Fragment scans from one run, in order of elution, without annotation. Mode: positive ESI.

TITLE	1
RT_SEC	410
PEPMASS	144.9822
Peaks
144.9805; I=100
121.9643; I=16
131.9670; I=15

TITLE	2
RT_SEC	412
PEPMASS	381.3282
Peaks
381.3285; I=100
364.3311; I=21
321.1490; I=17
111.0352; I=17
246.9887; I=14
322.1221; I=14
268.8897; I=12
345.2592; I=12
362.0238; I=8
340.7384; I=5

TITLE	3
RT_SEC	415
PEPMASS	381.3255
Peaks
381.3254; I=100
80.9473; I=26
241.0218; I=21
324.0475; I=14
288.2444; I=13
251.0898; I=10
126.9392; I=4
363.3134; I=3

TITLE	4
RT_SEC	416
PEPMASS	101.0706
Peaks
101.0727; I=100
88.0239; I=18
90.5269; I=18

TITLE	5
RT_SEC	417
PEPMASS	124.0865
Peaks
124.0890; I=100
124.1281; I=15
124.0374; I=13

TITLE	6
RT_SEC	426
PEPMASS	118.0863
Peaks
118.0866; I=100

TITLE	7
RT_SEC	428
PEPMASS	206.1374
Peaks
206.1413; I=100
188.1275; I=18
102.0495; I=9
113.0602; I=6
153.8033; I=1

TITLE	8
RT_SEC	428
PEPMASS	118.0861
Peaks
118.0877; I=100
118.1046; I=25
116.9751; I=10

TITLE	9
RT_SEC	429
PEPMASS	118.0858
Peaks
118.0858; I=100
91.6698; I=3
80.7156; I=2

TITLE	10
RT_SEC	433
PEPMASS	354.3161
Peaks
354.3193; I=100
331.3027; I=35
332.2991; I=15
313.2932; I=13
153.1607; I=4
295.2749; I=4
333.2921; I=4
97.1010; I=4
113.0749; I=4
105.0300; I=3
269.1563; I=3
227.2223; I=3
228.1207; I=3
231.0094; I=3
133.0903; I=3
352.3602; I=3
228.1417; I=3
75.0359; I=2
233.9995; I=2
312.0054; I=2
99.0631; I=2
312.8891; I=2
289.2511; I=2
343.0518; I=2
117.0604; I=2
338.3390; I=2
335.8260; I=2
314.2819; I=1

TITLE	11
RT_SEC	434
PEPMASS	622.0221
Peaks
622.0229; I=100
269.9401; I=11
229.9182; I=9
365.0655; I=8
283.8625; I=7
494.0124; I=7
217.9871; I=7
603.5811; I=6
413.9720; I=6
270.9214; I=6
290.9283; I=5
391.9699; I=5
333.9489; I=5
317.0176; I=5
520.0029; I=5
208.9646; I=5
228.1035; I=4
619.4579; I=4
286.9350; I=3
331.9534; I=3
540.0293; I=3
237.0182; I=3
603.2354; I=3
309.9491; I=3
208.8192; I=3
476.0039; I=3
534.0209; I=3
416.9790; I=3

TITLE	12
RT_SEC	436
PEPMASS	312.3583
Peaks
312.3594; I=100
268.2924; I=17
265.8275; I=17
85.1036; I=16
310.3082; I=15
235.1278; I=15
117.0743; I=15
97.9920; I=14
97.0987; I=14
135.9273; I=13
217.8636; I=13
119.0339; I=11
119.0995; I=10
133.9784; I=9

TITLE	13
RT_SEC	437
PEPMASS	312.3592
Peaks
267.2544; I=100
226.1050; I=98
310.2122; I=96
228.1376; I=94
176.9554; I=89
139.9682; I=71
243.2092; I=68
210.9217; I=19
290.3252; I=19

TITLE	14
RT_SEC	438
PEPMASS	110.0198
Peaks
110.0222; I=100
90.0118; I=35
87.0028; I=31
98.0134; I=25
99.0161; I=19

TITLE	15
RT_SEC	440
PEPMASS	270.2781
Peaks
270.2793; I=100
158.1478; I=18

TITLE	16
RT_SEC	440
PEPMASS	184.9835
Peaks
143.9603; I=100
184.9852; I=31
171.9775; I=15
161.9659; I=14
99.9686; I=13
169.9955; I=4

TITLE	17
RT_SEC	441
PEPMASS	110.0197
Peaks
87.0043; I=100
98.0029; I=85
88.0054; I=51
85.0648; I=11

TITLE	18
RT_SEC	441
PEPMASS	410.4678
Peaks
410.4695; I=100
391.3446; I=12
228.1252; I=9
354.2323; I=8
370.1670; I=7
389.9189; I=5
229.1205; I=4
236.7476; I=3
311.0544; I=3
347.2984; I=3
350.3214; I=3
396.1468; I=3

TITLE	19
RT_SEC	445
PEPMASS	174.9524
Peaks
133.9330; I=100
155.9633; I=8
92.9061; I=5

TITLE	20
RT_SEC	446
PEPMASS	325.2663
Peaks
288.0515; I=100
306.1081; I=95
200.0413; I=74
267.0468; I=68
196.8694; I=49
194.8488; I=45
308.0855; I=41
323.3143; I=33
133.0883; I=24
176.0332; I=15
181.1770; I=15
267.8608; I=9

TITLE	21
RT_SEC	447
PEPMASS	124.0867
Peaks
124.0881; I=100
95.9585; I=6

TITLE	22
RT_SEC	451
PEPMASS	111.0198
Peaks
100.0131; I=100
87.0029; I=80
90.0170; I=57

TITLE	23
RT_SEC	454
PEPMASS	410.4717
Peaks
410.4675; I=100
228.1241; I=10
393.0622; I=7
296.3296; I=7
204.0703; I=7
371.1451; I=6
381.3886; I=5
387.8686; I=5
353.2197; I=5
364.8344; I=4
143.0329; I=2
83.0193; I=1

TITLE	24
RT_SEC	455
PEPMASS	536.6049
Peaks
536.6071; I=100
284.3215; I=21
313.0100; I=12
115.0742; I=11
314.7512; I=11
497.3904; I=11
281.8380; I=10
168.1162; I=10
268.2747; I=9
228.1241; I=9
342.0919; I=8
533.3419; I=8
499.0739; I=7
231.0974; I=7
469.7456; I=7
512.9994; I=7
421.4521; I=3
268.8709; I=2

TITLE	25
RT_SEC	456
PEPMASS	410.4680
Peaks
410.4686; I=100
250.1805; I=14
392.3387; I=11
178.0092; I=10
299.3506; I=9
251.1176; I=8
117.0051; I=2
193.7811; I=2
395.8930; I=2

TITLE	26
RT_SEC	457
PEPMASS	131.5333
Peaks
126.9742; I=100
117.9737; I=75
86.0956; I=74

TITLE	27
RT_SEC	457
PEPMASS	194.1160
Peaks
194.1162; I=100
177.0638; I=18
137.9670; I=15
151.9411; I=15
135.1036; I=14
172.9852; I=13
175.0361; I=3

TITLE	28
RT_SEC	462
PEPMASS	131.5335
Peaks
111.0204; I=100
86.0972; I=34
100.9607; I=29
124.9668; I=25
117.9600; I=21
116.9700; I=21
111.0461; I=4

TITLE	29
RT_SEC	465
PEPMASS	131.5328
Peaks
116.9716; I=100
115.9646; I=89
111.0821; I=55
126.9577; I=49
125.9563; I=18

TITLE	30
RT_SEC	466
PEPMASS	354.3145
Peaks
354.3198; I=100
331.3024; I=61
313.2903; I=15
332.3055; I=15
295.2816; I=11
113.0784; I=7
314.2846; I=6
147.0849; I=5
102.0396; I=5
101.0580; I=4
129.0740; I=4
89.0446; I=4
97.0481; I=3
104.0617; I=3
145.1062; I=3
140.0901; I=3
103.0567; I=3
162.9110; I=3
228.1205; I=3
317.9893; I=3
333.3046; I=3
333.3722; I=3
283.2503; I=3
143.0910; I=2
99.0676; I=2
111.0641; I=2
308.0457; I=2
257.2347; I=2

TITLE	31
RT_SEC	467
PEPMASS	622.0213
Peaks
228.1181; I=100
540.0060; I=74
351.9683; I=53
227.9239; I=48
373.9612; I=46
287.9370; I=42
270.9334; I=41
619.6369; I=41
267.9455; I=40
268.9863; I=40
329.9536; I=40
312.2558; I=40
620.3892; I=40
332.9533; I=38
248.9223; I=36
558.0571; I=36
419.8146; I=33
184.9733; I=32
342.7688; I=31
228.9858; I=30
400.7325; I=30
418.1570; I=30
245.9365; I=29
393.9715; I=28
198.8737; I=27
309.2250; I=27
455.9975; I=27
476.9947; I=27

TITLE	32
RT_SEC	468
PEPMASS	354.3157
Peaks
354.3186; I=100
331.3015; I=74
313.2897; I=30
333.3066; I=10
332.3043; I=9
113.0779; I=7
103.0554; I=7
99.0623; I=7
295.2851; I=7
129.0740; I=5
314.2955; I=4
131.0857; I=4
336.3127; I=4
111.0622; I=4
101.0442; I=4
113.0968; I=4
349.3135; I=4
310.3206; I=4
315.2944; I=4
121.0645; I=3
117.0739; I=3
133.0882; I=3
147.0826; I=3
182.8870; I=3
145.1079; I=3
97.1009; I=3
132.0953; I=3
170.1065; I=3

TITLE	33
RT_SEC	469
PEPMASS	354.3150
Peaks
354.3171; I=100
331.3012; I=72
313.2924; I=24
332.3094; I=13
89.0438; I=11
314.2912; I=11
77.0065; I=8
131.0901; I=7
147.0827; I=6
296.2849; I=5
113.0825; I=5
320.0104; I=5
129.0733; I=5
195.1041; I=4
234.1610; I=4
163.1497; I=4
111.0649; I=4
169.2034; I=4
303.2946; I=3
115.0551; I=3
140.0916; I=3
333.3031; I=3
113.1338; I=3
235.2390; I=3
294.0057; I=3
132.0843; I=3
115.0912; I=3
208.8296; I=3

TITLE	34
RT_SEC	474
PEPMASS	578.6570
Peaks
578.6615; I=100
281.8832; I=8
405.7848; I=7
380.7946; I=7
375.0124; I=7
505.7429; I=6
504.2986; I=5
280.9362; I=5
295.9034; I=5
228.1283; I=4
241.1395; I=3
476.8801; I=2
563.0966; I=2

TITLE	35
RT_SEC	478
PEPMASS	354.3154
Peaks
331.3020; I=100
313.2938; I=32
113.0796; I=20
332.3043; I=18
129.0722; I=13
99.0643; I=12
314.2968; I=11
101.0410; I=10
127.0911; I=9
251.2765; I=8
337.3091; I=8
202.8378; I=7
295.2828; I=7
147.0832; I=7
158.1065; I=6
296.2788; I=6
349.3040; I=6
148.0861; I=6
111.0664; I=5
135.0859; I=5
331.2576; I=5
116.0566; I=5
97.0497; I=5
253.2946; I=5
167.1303; I=5
228.1238; I=5
257.2371; I=5
95.0324; I=5

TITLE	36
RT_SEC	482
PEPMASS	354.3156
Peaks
354.3167; I=100
331.3018; I=76
332.3067; I=17
313.2873; I=13
113.0771; I=11
295.2852; I=10
333.3017; I=8
147.0849; I=7
101.0450; I=6
296.2863; I=6
315.2954; I=5
331.3413; I=5
99.0655; I=5
117.0715; I=4
113.1366; I=4
118.0311; I=4
154.1072; I=4
336.3096; I=4
254.2329; I=4
293.2750; I=4
297.0906; I=4
111.0611; I=4
139.1465; I=4
303.2768; I=3
140.0703; I=3
130.0773; I=3
297.2819; I=3
102.0509; I=3

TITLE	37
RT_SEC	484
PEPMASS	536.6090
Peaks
536.6119; I=100
282.2819; I=9
158.9615; I=7
355.0633; I=7
320.0164; I=6
283.0918; I=5
409.7307; I=4
502.7636; I=4
288.1407; I=4
351.2403; I=3
218.8523; I=3
381.0198; I=3
298.3516; I=3
481.9221; I=3
133.0984; I=1
521.5143; I=1
75.9988; I=1
308.0499; I=1
338.7304; I=1
459.3943; I=1
459.4545; I=1

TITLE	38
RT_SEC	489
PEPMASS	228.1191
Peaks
167.1161; I=100
142.9965; I=88
182.9648; I=74
223.9855; I=47

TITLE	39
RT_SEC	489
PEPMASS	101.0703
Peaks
101.0729; I=100
82.4304; I=5

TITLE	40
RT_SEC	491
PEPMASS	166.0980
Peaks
124.0878; I=100
132.9670; I=57
144.3881; I=8

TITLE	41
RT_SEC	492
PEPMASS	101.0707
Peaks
101.0721; I=100
89.9544; I=3

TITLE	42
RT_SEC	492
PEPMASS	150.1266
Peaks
150.1254; I=100
107.6981; I=5
121.2377; I=4

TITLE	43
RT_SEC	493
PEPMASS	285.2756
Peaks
228.1201; I=100
243.1439; I=59
138.0819; I=55
283.2646; I=54
283.1304; I=49
149.1324; I=42
99.1047; I=36
261.8996; I=23

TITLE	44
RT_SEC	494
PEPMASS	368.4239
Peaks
368.4226; I=100
366.3762; I=11
182.8743; I=10
355.0753; I=10
347.8642; I=9
341.0410; I=8
303.0139; I=7
228.1220; I=6
310.3103; I=6
181.1580; I=5
284.9995; I=5
261.1344; I=4
349.2788; I=4
342.0621; I=4
219.2077; I=3
254.8244; I=3
355.1556; I=3
222.9846; I=3
250.9263; I=1
364.3185; I=1

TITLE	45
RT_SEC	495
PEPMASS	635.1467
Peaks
633.1509; I=100
635.1420; I=64
371.0967; I=8
283.0473; I=7
277.1544; I=7
228.1128; I=7
281.0505; I=6
633.2275; I=6
164.9261; I=5
358.0685; I=5
210.0227; I=5
397.9697; I=5
633.2907; I=5
277.0327; I=4
206.9568; I=4
308.2996; I=4
373.1109; I=4
330.0595; I=3
241.1220; I=3
633.4579; I=3
117.0928; I=3
138.8909; I=3

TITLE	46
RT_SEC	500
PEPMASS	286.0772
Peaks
228.1186; I=100
243.8844; I=39
150.1372; I=26
245.9063; I=25
284.2948; I=22
215.8893; I=21
222.2224; I=21
251.1150; I=20
240.2292; I=20
85.0656; I=19
181.0811; I=18
262.9039; I=16
213.1062; I=15
232.8609; I=15
160.9494; I=5

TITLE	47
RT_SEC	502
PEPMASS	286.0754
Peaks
228.1189; I=100
100.0838; I=40
174.0301; I=32
228.1660; I=28
263.8251; I=28
215.8897; I=20
202.8681; I=16

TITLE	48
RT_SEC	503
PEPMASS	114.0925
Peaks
114.0950; I=100
96.0822; I=19

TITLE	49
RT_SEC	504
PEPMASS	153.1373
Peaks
153.1409; I=100
110.0735; I=23

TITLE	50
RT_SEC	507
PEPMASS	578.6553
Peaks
578.6600; I=100
326.3751; I=6
298.3367; I=5
576.6381; I=4
260.2261; I=3
292.2880; I=3
228.1166; I=3
410.2661; I=2
576.8665; I=2
360.7694; I=2
576.1835; I=2
431.8021; I=1
295.2046; I=1
407.7200; I=1
521.4083; I=1
151.0494; I=1
174.1109; I=1

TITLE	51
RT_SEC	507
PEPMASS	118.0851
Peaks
118.0871; I=100
118.0271; I=10

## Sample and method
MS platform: maXis
Run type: blank
Title: skin swabs
MassIVE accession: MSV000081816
